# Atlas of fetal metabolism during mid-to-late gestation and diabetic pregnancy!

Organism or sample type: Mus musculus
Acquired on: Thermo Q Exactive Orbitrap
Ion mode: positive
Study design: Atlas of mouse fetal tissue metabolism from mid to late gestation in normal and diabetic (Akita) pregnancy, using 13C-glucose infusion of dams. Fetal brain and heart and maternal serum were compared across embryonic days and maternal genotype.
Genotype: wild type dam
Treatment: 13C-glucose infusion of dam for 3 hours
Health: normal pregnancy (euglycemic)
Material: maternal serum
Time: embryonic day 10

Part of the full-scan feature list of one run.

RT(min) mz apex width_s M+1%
6.30 332.143 8.1e4 16 -
6.30 971.365 6.8e4 22 -
6.30 972.703 6.4e4 29 59
6.30 414.225 4.7e4 16 -
6.30 873.725 4.7e4 19 -
6.30 872.024 3.9e4 39 -
6.30 338.163 3.6e4 60 -
6.30 174.033 3.6e4 48 -
6.30 261.120 3.0e4 51 -
6.30 149.026 2.9e4 13 -
6.30 122.045 2.5e4 19 -
6.30 203.102 2.2e4 74 -
6.35 160.079 3.7e5 16 8
6.35 160.156 3.2e5 22 -
6.35 160.140 2.3e5 19 -
6.35 162.084 2.2e5 19 -
6.35 162.169 2.0e5 16 -
6.35 162.099 1.9e5 13 -
6.35 162.123 1.2e5 16 -
6.35 213.084 1.0e5 19 -
6.35 160.120 9.9e4 16 -
6.35 386.194 9.8e4 16 -
6.35 160.189 9.6e4 19 -
6.35 160.147 9.1e4 16 -
6.35 876.533 8.5e4 26 -
6.35 968.805 8.0e4 42 -
6.35 344.132 7.5e4 19 -
6.35 175.167 7.4e4 26 -
6.35 875.331 7.3e4 32 94
6.35 175.082 7.2e4 23 -
6.35 160.104 7.2e4 22 -
6.35 160.144 6.6e4 13 -
6.35 175.099 6.2e4 13 -
6.35 112.076 5.7e4 20 -
6.35 874.732 4.6e4 32 -
6.35 350.152 4.5e4 16 -
6.35 329.094 3.9e4 16 -
6.35 345.136 3.1e4 13 -
6.35 969.918 3.1e4 48 -
6.35 173.055 2.8e4 13 -
